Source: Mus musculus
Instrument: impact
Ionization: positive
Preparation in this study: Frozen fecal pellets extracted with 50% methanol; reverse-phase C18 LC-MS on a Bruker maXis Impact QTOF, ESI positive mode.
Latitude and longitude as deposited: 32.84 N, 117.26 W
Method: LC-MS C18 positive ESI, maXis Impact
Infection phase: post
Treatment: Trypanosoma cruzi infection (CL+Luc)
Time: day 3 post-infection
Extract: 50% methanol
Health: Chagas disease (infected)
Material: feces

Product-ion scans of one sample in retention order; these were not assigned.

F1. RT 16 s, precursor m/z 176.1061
peak,M/Z,INTENSITY
1,70.0712,100
2,84.0856,6
3,87.0488,8
4,98.0651,22
5,101.0129,8
6,103.0102,6
7,103.0286,5
8,113.0121,6
9,113.0749,45
10,114.0596,9
11,116.0765,5
12,119.0234,14
13,121.0212,5
14,131.0206,12
15,143.0220,6
16,145.0263,5
17,154.9447,6
18,155.0234,6
19,159.0807,16
20,161.0351,11
21,163.0332,5
22,173.0331,8

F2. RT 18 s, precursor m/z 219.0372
peak,M/Z,INTENSITY
1,84.9654,14
2,101.0130,71
3,103.0099,9
4,111.0084,14
5,113.0123,18
6,119.0232,83
7,120.0240,9
8,121.0213,11
9,129.0080,71
10,131.0057,13
11,131.0233,38
12,137.0344,25
13,143.0228,25
14,147.0182,100
15,149.0180,15
16,149.0305,14
17,159.0193,9
18,161.0331,30
19,162.9980,16
20,165.0292,11
21,173.0338,15
22,189.0384,8

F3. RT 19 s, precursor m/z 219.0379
peak,M/Z,INTENSITY
1,83.0037,11
2,84.9657,18
3,101.0129,65
4,111.0080,15
5,113.0133,17
6,119.0233,99
7,126.9780,10
8,129.0081,90
9,131.0061,18
10,131.0239,36
11,137.0335,35
12,143.0228,32
13,144.9880,12
14,147.0182,100
15,149.0173,21
16,149.0328,16
17,153.0154,11
18,161.0334,34
19,162.9984,31
20,173.0327,16
21,189.0401,14
22,190.9925,16

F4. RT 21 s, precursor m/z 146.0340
peak,M/Z,INTENSITY
1,84.0496,43
2,84.0863,100
3,84.9654,12
4,86.1022,6
5,86.9985,16
6,87.0487,5
7,88.9970,11
8,98.9823,7
9,100.1163,5
10,105.0115,8
11,125.0143,6
12,130.0891,5
13,134.9986,5

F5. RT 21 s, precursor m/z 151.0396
peak,M/Z,INTENSITY
1,66.0262,3
2,68.9885,27
3,82.0191,16
4,86.9979,100
5,87.9986,10
6,88.9958,8
7,96.9929,23
8,100.0293,23
9,105.0083,98
10,106.0090,16
11,107.0058,10
12,110.0136,22
13,110.0392,3
14,118.0395,11
15,123.0184,41
16,124.0183,5
17,125.0166,4
18,128.0236,48
19,129.0247,7
20,130.0206,3
21,146.0342,16
22,147.0346,3

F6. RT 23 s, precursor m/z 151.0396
peak,M/Z,INTENSITY
1,68.9880,34
2,82.0194,17
3,86.9978,100
4,87.9986,9
5,88.9957,16
6,96.9935,24
7,98.9879,4
8,100.0290,21
9,105.0081,99
10,106.0108,6
11,107.0053,8
12,110.0129,29
13,110.0392,6
14,110.9802,6
15,118.0385,12
16,119.0390,4
17,123.0183,45
18,124.0193,8
19,128.0238,56
20,129.0258,10
21,130.0236,6
22,146.0343,16

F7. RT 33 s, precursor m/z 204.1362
peak,M/Z,INTENSITY
1,84.0865,7
2,84.9649,9
3,98.9813,8
4,102.9747,11
5,120.9853,24
6,131.0221,6
7,136.9749,6
8,138.9689,12
9,138.9958,34
10,142.0932,6
11,146.9723,8
12,154.9876,17
13,156.9784,14
14,157.0052,33
15,158.1269,6
16,164.9732,24
17,172.9995,26
18,174.9891,18
19,182.9841,100
20,183.9882,6
21,184.9765,13
22,200.9948,28

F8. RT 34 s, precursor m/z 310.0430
peak,M/Z,INTENSITY
1,86.1016,6
2,121.0350,6
3,132.1076,6
4,150.0570,9
5,162.0600,15
6,181.1032,6
7,197.0373,6
8,201.9856,14
9,208.0529,5
10,210.0124,8
11,219.9957,58
12,221.0031,5
13,226.9838,5
14,234.9730,5
15,236.0394,6
16,238.0054,100
17,239.0132,13
18,240.0125,6
19,256.0160,51
20,264.0389,6
21,270.9159,6
22,288.9310,8

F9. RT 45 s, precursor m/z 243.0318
peak,M/Z,INTENSITY
1,109.0290,4
2,110.0724,5
3,116.0519,9
4,132.0480,4
5,134.0636,19
6,144.0491,10
7,151.0624,7
8,162.0585,100
9,163.0646,11
10,172.0105,19
11,185.0446,5
12,189.0135,5
13,190.0214,14
14,200.0047,7
15,207.0240,5
16,208.0331,34
17,218.0164,6
18,219.9950,6
19,226.0434,13
20,234.9564,7
21,236.0241,11
22,238.0005,7

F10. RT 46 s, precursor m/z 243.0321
peak,M/Z,INTENSITY
1,84.0864,10
2,116.0536,11
3,120.0853,10
4,134.0647,35
5,144.0520,9
6,152.0764,5
7,162.0584,100
8,163.0598,5
9,172.0109,8
10,185.0458,9
11,188.0358,7
12,189.0141,5
13,190.0213,24
14,207.0220,10
15,208.0315,22
16,219.9942,7
17,226.0422,17
18,234.9556,10
19,236.0297,11
20,238.0031,10

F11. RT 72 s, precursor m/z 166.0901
peak,M/Z,INTENSITY
1,84.9651,100
2,91.0591,6
3,97.0000,8
4,102.9746,11
5,103.0588,37
6,105.0488,8
7,115.9716,11
8,116.0522,6
9,120.0846,55
10,120.9860,7
11,121.0829,6
12,124.0896,7
13,128.0559,5
14,133.9838,27
15,134.9837,7
16,142.9888,43

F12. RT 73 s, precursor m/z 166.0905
peak,M/Z,INTENSITY
1,84.9650,100
2,93.0741,5
3,102.9745,18
4,103.0591,54
5,104.0597,7
6,105.0504,9
7,116.9345,5
8,117.0603,8
9,118.0685,8
10,120.0853,74
11,120.9849,9
12,124.9799,8
13,128.0539,8
14,129.0537,6
15,133.9834,40
16,134.9818,6
17,142.9890,44
18,152.9564,7

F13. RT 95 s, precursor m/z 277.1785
peak,M/Z,INTENSITY
1,82.0706,5
2,84.9636,5
3,91.0601,4
4,100.0807,16
5,118.0907,8
6,134.9447,4
7,136.0795,9
8,152.9563,3
9,169.9368,5
10,170.9680,4
11,198.9341,13
12,198.9621,5
13,212.9232,3
14,216.9457,19
15,217.9457,4
16,234.9554,100
17,235.9547,19
18,236.9551,8
19,248.9420,5
20,252.9654,29
21,253.9663,3
22,257.9727,3

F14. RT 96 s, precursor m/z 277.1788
peak,M/Z,INTENSITY
1,84.9648,2
2,100.0799,11
3,118.0912,10
4,136.0807,9
5,152.9596,2
6,188.9782,3
7,198.9359,9
8,213.9269,3
9,216.9452,21
10,218.9406,3
11,230.9360,3
12,234.9546,100
13,235.9515,9
14,236.9559,7
15,248.9417,2
16,252.9658,24
17,257.9694,2
18,266.9527,2

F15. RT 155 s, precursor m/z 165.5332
peak,M/Z,INTENSITY
1,84.9650,100
2,92.0547,7
3,102.9739,11
4,105.0557,7
5,116.0543,85
6,117.0392,10
7,117.0600,12
8,119.0250,8
9,124.9797,8
10,128.0290,20
11,133.9822,8
12,134.0640,14
13,142.9880,15
14,143.0405,27
15,144.0470,31
16,145.0544,36
17,146.0637,29
18,148.0108,8
19,148.0431,9
20,161.0507,16
21,162.0585,53
22,163.0622,7

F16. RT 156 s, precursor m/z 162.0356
peak,M/Z,INTENSITY
1,79.0593,4
2,89.0436,38
3,91.0590,5
4,92.0544,3
5,104.0549,4
6,105.0521,5
7,106.0686,7
8,107.0550,10
9,115.0451,4
10,116.0537,100
11,117.0378,4
12,117.0600,16
13,119.0235,6
14,128.0295,7
15,128.0538,4
16,133.0565,11
17,134.0641,30
18,144.0491,75
19,145.0543,19
20,146.0629,12
21,148.0136,5
22,148.0437,4

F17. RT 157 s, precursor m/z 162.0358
peak,M/Z,INTENSITY
1,79.0598,3
2,89.0436,31
3,90.0459,3
4,91.0589,3
5,105.0503,5
6,106.0696,6
7,107.0541,15
8,116.0541,100
9,117.0386,4
10,117.0606,12
11,119.0232,5
12,126.0388,3
13,128.0281,6
14,133.0584,9
15,134.0643,33
16,143.0416,4
17,144.0489,62
18,145.0548,15
19,146.0635,7
20,148.0121,3
21,148.0437,5
22,160.0446,4

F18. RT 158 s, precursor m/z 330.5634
peak,M/Z,INTENSITY
1,134.0642,4
2,144.0486,6
3,162.0589,100
4,163.0620,11
5,174.0262,3
6,190.0537,5
7,192.0368,5
8,202.0211,8
9,208.0638,5
10,210.0475,9
11,218.0167,2
12,220.0311,10
13,228.0578,6
14,236.0272,4
15,238.0416,15
16,246.0105,7
17,254.0364,8
18,256.0519,13
19,264.0207,18
20,282.0311,38
21,283.0347,4
22,300.0408,6

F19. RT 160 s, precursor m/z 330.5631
peak,M/Z,INTENSITY
1,134.0642,4
2,144.0488,5
3,162.0590,100
4,163.0621,10
5,174.0262,2
6,190.0538,4
7,192.0364,5
8,202.0212,8
9,208.0642,5
10,210.0477,8
11,218.0160,2
12,220.0312,10
13,228.0581,6
14,236.0280,4
15,238.0418,14
16,246.0102,7
17,254.0367,8
18,256.0522,14
19,264.0209,18
20,282.0312,38
21,283.0346,4
22,300.0411,6

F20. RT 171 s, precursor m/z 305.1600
peak,M/Z,INTENSITY
1,130.0691,7
2,134.0648,7
3,146.0626,5
4,152.0778,5
5,155.0762,6
6,162.0584,9
7,170.1010,14
8,212.9271,5
9,220.1794,9
10,263.9060,17
11,264.2050,8
12,282.0320,6
13,305.1596,100

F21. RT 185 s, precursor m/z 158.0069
peak,M/Z,INTENSITY
1,79.0028,8
2,91.0584,7
3,97.0118,6
4,102.0511,15
5,104.0541,8
6,106.9961,11
7,117.0617,6
8,118.0685,5
9,125.0085,10
10,128.0538,92
11,129.0611,100
12,130.0672,40
13,132.0486,39
14,133.0557,9
15,142.9900,10
16,143.0289,7
17,144.0485,8
18,145.0547,8
19,146.0639,62
20,147.0671,10

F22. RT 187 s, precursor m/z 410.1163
peak,M/Z,INTENSITY
1,86.1026,3
2,110.0770,6
3,130.0903,4
4,136.0772,5
5,231.0943,3
6,276.0251,3
7,294.0363,4
8,295.1243,5
9,307.1180,5
10,313.1349,3
11,325.1363,13
12,331.1412,3
13,343.1432,18
14,344.1515,4
15,346.2124,3
16,352.0758,4
17,361.1599,6
18,361.2284,7
19,394.1011,4
20,407.2293,7
21,408.2383,3
22,410.1173,100

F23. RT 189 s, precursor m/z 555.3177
peak,M/Z,INTENSITY
1,100.0795,28
2,101.0833,4
3,155.1228,15
4,156.1250,3
5,171.1538,18
6,213.1227,3
7,225.0927,5
8,316.1991,4
9,350.1494,3
10,391.0621,3
11,421.2148,9
12,422.2210,5
13,438.2400,8
14,439.2217,6
15,520.2846,3
16,537.3074,94
17,538.3112,33
18,539.3204,5
19,553.2184,4
20,553.2740,3
21,555.3187,100

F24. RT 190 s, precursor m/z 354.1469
peak,M/Z,INTENSITY
1,122.0652,15
2,130.0705,57
3,134.0639,24
4,136.0804,14
5,150.0595,61
6,151.0642,15
7,152.0745,100
8,159.0954,14
9,163.0899,43
10,175.0872,12
11,207.0789,19
12,225.0900,30
13,249.1049,30
14,263.1187,20
15,267.1158,20
16,275.1197,25
17,279.1182,15
18,280.1209,12
19,281.1306,38
20,292.1475,18
21,293.1284,12
22,310.1592,15

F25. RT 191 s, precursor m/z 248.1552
peak,M/Z,INTENSITY
1,84.0861,10
2,91.0589,8
3,103.0580,5
4,104.0651,7
5,107.0541,14
6,112.1159,23
7,113.0750,12
8,119.0537,10
9,120.0603,12
10,123.0478,6
11,131.0545,12
12,154.0805,7
13,155.1212,53
14,163.0409,5
15,179.0924,7
16,181.0687,8
17,182.0753,9
18,197.0993,5
19,207.0836,9
20,210.0701,16
21,225.0943,100
22,226.1009,14

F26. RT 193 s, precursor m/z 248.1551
peak,M/Z,INTENSITY
1,84.0857,15
2,91.0590,10
3,103.0580,6
4,104.0664,6
5,107.0544,14
6,112.1167,30
7,113.0753,10
8,119.0539,11
9,120.0604,7
10,131.0532,12
11,155.1218,70
12,179.0868,7
13,182.0747,7
14,197.1000,6
15,205.0206,11
16,207.0842,6
17,210.0699,14
18,211.0770,8
19,223.0316,13
20,225.0936,100
21,226.0964,11
22,241.0419,11

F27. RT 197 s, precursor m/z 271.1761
peak,M/Z,INTENSITY
1,84.0863,15
2,107.0540,100
3,112.1177,35
4,113.0755,8
5,121.0706,11
6,129.1419,7
7,133.0670,6
8,135.0493,14
9,148.0562,8
10,150.0717,54
11,151.0769,7
12,155.1228,48
13,163.0780,19
14,165.0967,24
15,191.0738,43
16,201.1141,7
17,205.0196,6
18,206.1213,8
19,209.0446,6
20,211.0386,6
21,223.0318,7
22,241.0437,9

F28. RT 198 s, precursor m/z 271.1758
peak,M/Z,INTENSITY
1,84.0859,17
2,91.0592,8
3,93.0770,8
4,105.0742,17
5,107.0536,100
6,107.0909,10
7,112.1165,50
8,121.0677,14
9,130.0692,8
10,135.0492,23
11,145.1037,9
12,150.0707,50
13,155.1227,58
14,163.0804,29
15,165.0951,18
16,191.0742,40
17,201.1123,9
18,206.1209,12
19,209.0470,8
20,211.0385,12
21,223.0310,12
22,241.0412,8

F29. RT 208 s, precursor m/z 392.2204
peak,M/Z,INTENSITY
1,86.1031,22
2,98.1013,93
3,115.0926,5
4,120.0852,24
5,121.1034,5
6,130.0523,5
7,142.1254,9
8,143.1212,6
9,155.1228,18
10,158.0149,6
11,166.0917,12
12,171.1528,44
13,172.1558,9
14,178.0894,8
15,199.1480,100
16,200.1497,16
17,201.1321,6
18,227.1412,8
19,319.1059,5
20,319.1755,93
21,320.1789,21
22,321.1775,9

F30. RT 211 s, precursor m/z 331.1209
peak,M/Z,INTENSITY
1,105.0740,5
2,119.0894,4
3,121.0686,11
4,123.0481,37
5,137.0656,6
6,147.0476,5
7,149.0630,100
8,150.0662,6
9,152.0745,16
10,161.0636,30
11,162.0683,5
12,165.0590,12
13,175.0788,6
14,177.0575,5
15,249.0907,4
16,259.0912,4
17,259.1188,10
18,277.0906,6
19,280.0786,5
20,283.1234,8
21,295.1001,9
22,313.0973,4

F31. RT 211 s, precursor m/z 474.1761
peak,M/Z,INTENSITY
1,107.0547,2
2,112.1159,3
3,137.0638,6
4,149.0626,1
5,179.0718,2
6,206.1210,34
7,207.1236,3
8,235.1451,3
9,236.1314,13
10,250.1491,4
11,251.1530,2
12,265.1031,2
13,277.1944,3
14,279.1766,2
15,294.2207,3
16,306.2253,2
17,455.2551,12
18,456.2579,3
19,471.1619,2
20,472.1570,2
21,472.2829,21
22,474.1765,100

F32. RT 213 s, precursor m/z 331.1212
peak,M/Z,INTENSITY
1,81.0780,6
2,84.0874,7
3,107.0549,6
4,110.0769,7
5,123.0486,40
6,124.0479,6
7,142.0946,7
8,147.0491,12
9,149.0629,100
10,152.0746,28
11,161.0650,25
12,165.0596,12
13,170.0861,12
14,175.0783,8
15,177.0596,11
16,185.1355,8
17,211.0740,7
18,225.0905,6
19,247.0891,8
20,259.1182,19
21,272.0569,6
22,295.0948,7

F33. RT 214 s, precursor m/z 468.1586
peak,M/Z,INTENSITY
1,84.0863,4
2,86.1026,3
3,120.0857,4
4,136.0807,3
5,137.0638,3
6,147.0470,5
7,149.0661,3
8,177.0588,11
9,201.1300,3
10,206.1205,16
11,236.1283,3
12,245.1037,3
13,294.2175,2
14,301.1245,3
15,323.0969,5
16,386.1391,3
17,410.1129,4
18,455.2501,6
19,465.1967,4
20,465.2240,4
21,466.2032,5
22,468.1598,100

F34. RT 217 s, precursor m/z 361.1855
peak,M/Z,INTENSITY
1,91.0610,2
2,119.0875,2
3,120.0850,2
4,130.0917,2
5,137.0630,3
6,147.1237,2
7,149.0999,2
8,166.0894,2
9,181.1048,2
10,209.0788,2
11,231.1262,4
12,289.0997,3
13,289.1640,100
14,290.1674,10
15,359.1717,3
16,361.1841,71

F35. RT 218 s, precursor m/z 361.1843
peak,M/Z,INTENSITY
1,93.0789,2
2,120.0862,3
3,130.0688,3
4,149.0627,3
5,243.0965,3
6,287.0480,2
7,289.1642,100
8,290.1678,11
9,317.0700,2
10,338.9089,2
11,361.1843,68

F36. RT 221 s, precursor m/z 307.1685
peak,M/Z,INTENSITY
1,93.0753,4
2,105.0734,7
3,107.0520,4
4,124.0801,14
5,126.0951,6
6,135.1232,5
7,136.0798,56
8,137.0838,5
9,138.0943,38
10,145.1064,5
11,152.0733,7
12,162.0598,11
13,164.0740,100
14,166.0888,7
15,175.0863,4
16,182.0841,6
17,183.0809,4
18,228.0520,15
19,251.1866,5
20,263.9081,6

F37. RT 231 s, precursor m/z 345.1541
peak,M/Z,INTENSITY
1,107.0897,5
2,116.0754,6
3,121.1068,5
4,147.1238,5
5,155.0905,6
6,156.0843,5
7,159.0868,5
8,167.1185,5
9,215.0934,5
10,223.1556,5
11,251.0872,5
12,257.1109,7
13,263.0858,5
14,273.1328,88
15,274.1355,11
16,287.1500,19
17,299.1045,9
18,309.0919,9
19,327.0970,6
20,329.1964,5
21,343.1637,6
22,345.1540,100

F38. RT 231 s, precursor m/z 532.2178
peak,M/Z,INTENSITY
1,86.1017,2
2,110.0759,1
3,116.0756,3
4,120.0848,3
5,130.0918,2
6,132.0699,5
7,156.0811,3
8,159.0956,2
9,180.1079,2
10,206.1221,1
11,225.1639,3
12,243.1742,2
13,245.1530,5
14,263.1413,4
15,273.1426,2
16,375.1487,1
17,386.1499,1
18,529.2100,2
19,529.2635,1
20,530.1982,4
21,530.2543,2
22,532.2167,100

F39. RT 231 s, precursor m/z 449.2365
peak,M/Z,INTENSITY
1,107.0556,4
2,112.0795,5
3,136.0785,3
4,137.0643,4
5,146.0861,3
6,149.1358,4
7,151.1145,3
8,202.0936,4
9,224.1482,3
10,346.1656,3
11,367.1881,4
12,377.2156,100
13,378.2208,20
14,379.1605,3
15,379.2386,4
16,390.1285,3
17,406.1328,3
18,407.1763,3
19,425.1830,3
20,447.1956,3
21,447.2909,4
22,449.2366,81

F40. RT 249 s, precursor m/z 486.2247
peak,M/Z,INTENSITY
1,86.1016,13
2,110.0764,20
3,116.0755,13
4,120.0846,25
5,124.0807,8
6,138.0953,25
7,156.0808,28
8,168.0691,25
9,182.0853,19
10,229.1576,10
11,233.1679,44
12,261.1630,18
13,289.1227,14
14,304.1207,8
15,345.1473,49
16,346.1492,10
17,349.1432,36
18,350.1429,11
19,420.2882,8
20,438.2996,14
21,466.2935,11
22,484.3043,100

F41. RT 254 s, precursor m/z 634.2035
peak,M/Z,INTENSITY
1,345.1476,5
2,500.2194,2
3,518.2262,3
4,522.2485,4
5,534.2219,13
6,535.2233,4
7,536.2366,100
8,537.2397,34
9,538.2392,8
10,540.2340,3
11,552.2300,2
12,554.2458,8
13,555.2499,4

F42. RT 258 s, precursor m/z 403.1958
peak,M/Z,INTENSITY
1,95.0913,4
2,107.0886,5
3,130.0927,5
4,246.9820,5
5,273.1713,7
6,305.0909,6
7,331.1740,98
8,332.1776,14
9,345.1902,13
10,346.0862,6
11,346.1877,4
12,357.1561,8
13,387.2279,6
14,401.2898,5
15,403.1954,100

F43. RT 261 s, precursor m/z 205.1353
peak,M/Z,INTENSITY
1,91.0597,5
2,95.0543,4
3,97.9738,6
4,103.0601,11
5,105.0421,8
6,107.0535,12
7,115.9822,5
8,131.0531,9
9,141.0716,4
10,146.0646,4
11,147.0484,10
12,150.0390,17
13,155.0312,9
14,159.0441,15
15,160.9941,13
16,164.0354,100
17,165.0746,5
18,173.0405,60
19,174.9879,6
20,179.0063,11
21,182.0449,32
22,197.0141,14

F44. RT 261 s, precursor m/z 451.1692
peak,M/Z,INTENSITY
1,110.0758,17
2,133.1063,8
3,151.1172,5
4,156.0806,21
5,247.0869,7
6,271.2085,9
7,288.2021,9
8,333.1773,8
9,349.1776,6
10,351.1879,10
11,369.0665,100
12,369.2081,6
13,370.0695,21
14,376.2047,14
15,377.1959,6
16,387.0777,97
17,388.0824,21
18,433.0539,5
19,435.2911,7
20,448.2240,7
21,449.2272,7
22,451.1725,7

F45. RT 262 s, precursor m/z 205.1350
peak,M/Z,INTENSITY
1,103.0601,10
2,107.0531,18
3,119.0551,6
4,131.0530,11
5,133.0002,6
6,150.0371,17
7,151.0121,8
8,155.0299,14
9,159.0430,19
10,160.9948,8
11,164.0351,100
12,166.0333,6
13,169.0210,6
14,171.0447,6
15,173.0400,62
16,174.9888,8
17,178.0805,6
18,179.0040,9
19,181.0680,5
20,182.0445,33
21,185.0377,6
22,197.0145,13

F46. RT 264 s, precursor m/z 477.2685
peak,M/Z,INTENSITY
1,120.0872,5
2,126.0252,5
3,208.0667,6
4,225.1667,4
5,229.0828,6
6,247.0884,10
7,253.1158,6
8,269.1139,4
9,271.1264,7
10,333.1768,9
11,337.2598,6
12,351.1859,35
13,352.1852,11
14,369.1970,24
15,370.1972,8
16,405.2480,68
17,406.2495,9
18,407.2517,5
19,433.1585,9
20,451.1680,9
21,475.2603,6
22,477.2673,100

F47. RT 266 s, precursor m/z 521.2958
peak,M/Z,INTENSITY
1,109.1042,2
2,115.0917,2
3,130.0893,3
4,148.0085,2
5,161.1373,2
6,344.1720,2
7,378.1528,2
8,391.2335,2
9,395.4879,2
10,449.2733,51
11,450.2785,12
12,451.2827,3
13,456.3075,2
14,461.2500,2
15,484.2525,2
16,500.2203,4
17,505.2919,2
18,518.2377,2
19,518.3118,2
20,519.2941,4
21,519.3317,6
22,521.2941,100

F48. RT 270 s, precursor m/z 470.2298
peak,M/Z,INTENSITY
1,109.1050,3
2,110.0746,5
3,156.0807,10
4,159.1223,2
5,180.1051,3
6,229.0794,2
7,247.0903,4
8,285.1269,2
9,317.1508,3
10,327.1387,2
11,333.1713,2
12,345.1472,100
13,346.1496,26
14,349.1754,2
15,351.1865,5
16,367.1810,4
17,369.1976,4
18,467.2878,2
19,468.3053,10

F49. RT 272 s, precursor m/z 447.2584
peak,M/Z,INTENSITY
1,107.0904,3
2,110.0743,8
3,124.0812,7
4,125.1007,3
5,134.0320,4
6,136.0660,6
7,140.1095,5
8,145.1052,5
9,147.1201,5
10,156.0804,10
11,157.1025,4
12,159.1217,3
13,227.1838,3
14,253.1962,6
15,271.2072,3
16,293.2138,3
17,351.1865,6
18,375.2367,100
19,376.2393,25
20,406.3042,3
21,445.2546,5
22,447.2582,92

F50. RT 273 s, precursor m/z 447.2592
peak,M/Z,INTENSITY
1,110.0767,4
2,124.0812,4
3,134.0318,3
4,136.0644,3
5,140.1118,2
6,147.1208,2
7,156.0808,3
8,159.1234,2
9,253.1977,2
10,351.1857,3
11,369.1973,3
12,375.2376,100
13,376.2406,21
14,377.2439,3
15,406.3045,2
16,445.2633,3
17,447.2586,90

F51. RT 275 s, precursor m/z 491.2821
peak,M/Z,INTENSITY
1,121.1045,3
2,137.0662,3
3,139.1144,2
4,145.1033,2
5,149.0966,2
6,213.1665,2
7,247.0863,5
8,287.1675,2
9,304.1967,2
10,333.1762,7
11,349.1691,3
12,351.1847,20
13,369.1975,16
14,370.2044,5
15,383.1688,3
16,385.1912,2
17,387.2091,8
18,419.2647,60
19,420.2651,14
20,489.2634,3
21,489.3207,16
22,491.2832,100

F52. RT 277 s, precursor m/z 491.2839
peak,M/Z,INTENSITY
1,119.0898,2
2,147.1185,2
3,149.1008,3
4,159.1196,2
5,209.1356,2
6,229.0790,2
7,247.0879,6
8,287.1658,3
9,333.1750,3
10,351.1845,10
11,361.2243,2
12,367.1753,3
13,369.1969,13
14,387.2073,4
15,419.2625,74
16,420.2672,18
17,421.2712,3
18,489.2110,2
19,489.3183,7
20,491.2833,100

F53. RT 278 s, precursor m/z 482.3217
peak,M/Z,INTENSITY
1,110.0759,35
2,124.0800,6
3,125.1006,6
4,126.0255,5
5,133.1047,5
6,152.0747,5
7,156.0816,39
8,157.0870,7
9,166.0942,6
10,271.1454,10
11,299.1434,11
12,330.1578,9
13,331.1681,28
14,332.1719,7
15,357.1511,5
16,358.1537,37
17,359.1617,100
18,360.1656,27
19,459.1704,5
20,462.2809,6
21,480.3030,6
22,482.3214,22

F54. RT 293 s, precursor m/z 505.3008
peak,M/Z,INTENSITY
1,107.0900,2
2,133.1035,2
3,159.1230,2
4,199.1508,2
5,213.1651,3
6,247.1732,2
7,313.2205,2
8,337.2510,2
9,355.2659,26
10,356.2681,4
11,371.2611,2
12,373.2776,6
13,381.1931,2
14,411.2517,2
15,433.2795,66
16,434.2824,17
17,435.2885,3
18,445.2288,2
19,502.3240,3
20,503.2868,3
21,503.3343,5
22,505.3011,100

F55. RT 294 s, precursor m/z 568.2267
peak,M/Z,INTENSITY
1,355.2685,7
2,393.2115,11
3,411.2234,50
4,412.2250,16
5,429.2325,43
6,430.2350,14
7,447.2444,46
8,448.2483,11
9,465.2545,18
10,471.3096,24
11,472.3134,8
12,491.1782,12
13,509.1896,23
14,510.1938,8
15,527.1988,100
16,528.2047,28
17,529.1981,11
18,543.1941,7
19,545.2100,42
20,546.2156,13
21,553.2516,10
22,565.3701,11

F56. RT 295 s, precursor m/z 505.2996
peak,M/Z,INTENSITY
1,95.0891,1
2,159.1199,2
3,199.1518,1
4,213.1700,2
5,353.2034,1
6,353.2497,2
7,355.2652,14
8,356.2669,3
9,373.2792,4
10,411.2550,3
11,413.2683,1
12,433.2791,52
13,434.2826,15
14,435.2812,2
15,447.2962,2
16,463.1742,1
17,501.2083,1
18,502.3244,2
19,503.2455,2
20,503.2951,6
21,503.3339,6
22,505.3004,100

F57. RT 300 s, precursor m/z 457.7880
peak,M/Z,INTENSITY
1,109.1057,7
2,133.1076,10
3,147.1196,7
4,149.1000,21
5,159.1200,8
6,161.1385,8
7,173.1346,9
8,213.1657,7
9,355.2642,20
10,389.2525,100
11,390.2557,7
12,409.1853,5
13,411.2235,6
14,413.2509,7
15,429.2352,9
16,430.2346,5
17,431.2651,9
18,447.2406,25
19,448.2496,5
20,449.2695,6
21,455.2328,6
22,456.2441,8

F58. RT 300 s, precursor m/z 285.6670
peak,M/Z,INTENSITY
1,93.0748,10
2,95.0904,14
3,105.0744,13
4,119.0901,10
5,133.1050,10
6,145.1065,14
7,147.1210,10
8,159.1208,21
9,161.1364,12
10,187.1098,13
11,190.0971,10
12,191.1099,13
13,197.1120,16
14,200.1172,19
15,203.1047,12
16,206.1175,45
17,209.1245,10
18,215.1226,73
19,224.1278,100
20,233.1336,33
21,269.1081,16
22,271.1242,16

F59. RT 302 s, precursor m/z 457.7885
peak,M/Z,INTENSITY
1,105.0748,8
2,133.1057,10
3,135.1198,10
4,147.1221,11
5,149.0994,32
6,159.1200,12
7,173.1349,8
8,189.1318,8
9,297.1945,10
10,351.1869,11
11,355.2630,26
12,389.2521,100
13,390.2524,12
14,409.1676,8
15,429.2318,8
16,431.2629,16
17,432.2697,8
18,445.2048,10
19,447.2415,17
20,448.2522,8
21,455.1991,8
22,455.2417,7

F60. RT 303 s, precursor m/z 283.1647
peak,M/Z,INTENSITY
1,81.0759,13
2,93.0753,13
3,95.0907,15
4,105.0736,16
5,119.0895,13
6,131.0885,13
7,145.1052,24
8,147.1200,13
9,157.1048,14
10,159.1192,23
11,161.1369,16
12,187.1110,16
13,191.1100,13
14,197.1130,15
15,200.1176,16
16,203.0623,15
17,206.1177,65
18,215.1234,62
19,224.1277,100
20,233.1316,19
21,269.1093,13
22,271.1234,15

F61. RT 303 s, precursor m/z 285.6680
peak,M/Z,INTENSITY
1,81.0755,9
2,95.0907,11
3,105.0749,17
4,107.0901,9
5,133.1058,12
6,145.1050,13
7,147.1207,10
8,157.1047,9
9,159.1205,21
10,161.1381,11
11,187.1098,14
12,191.1106,9
13,196.1013,9
14,196.1114,10
15,197.1112,12
16,200.1178,20
17,206.1174,46
18,215.1229,67
19,224.1283,100
20,233.1324,29
21,269.1078,10
22,271.1231,12

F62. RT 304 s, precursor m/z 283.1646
peak,M/Z,INTENSITY
1,95.0905,15
2,105.0747,36
3,107.0901,15
4,119.0907,21
5,131.0905,18
6,133.1049,18
7,143.0901,15
8,145.1051,16
9,147.1207,17
10,159.1218,29
11,161.1374,15
12,187.1095,16
13,196.0992,15
14,197.1110,22
15,200.1169,17
16,203.0650,17
17,206.1186,64
18,215.1234,91
19,224.1277,100
20,233.1320,33
21,269.1076,17
22,271.1226,20

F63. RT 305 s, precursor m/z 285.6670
peak,M/Z,INTENSITY
1,95.0895,8
2,105.0739,15
3,119.0903,8
4,145.1056,15
5,159.1205,19
6,161.1358,12
7,178.1031,8
8,185.0517,8
9,187.1089,12
10,191.1088,8
11,196.0985,10
12,197.1118,12
13,200.1172,14
14,203.1063,8
15,206.1179,45
16,209.1233,9
17,215.1229,68
18,217.0770,8
19,224.1280,100
20,233.1327,22
21,269.1085,9
22,271.1245,10
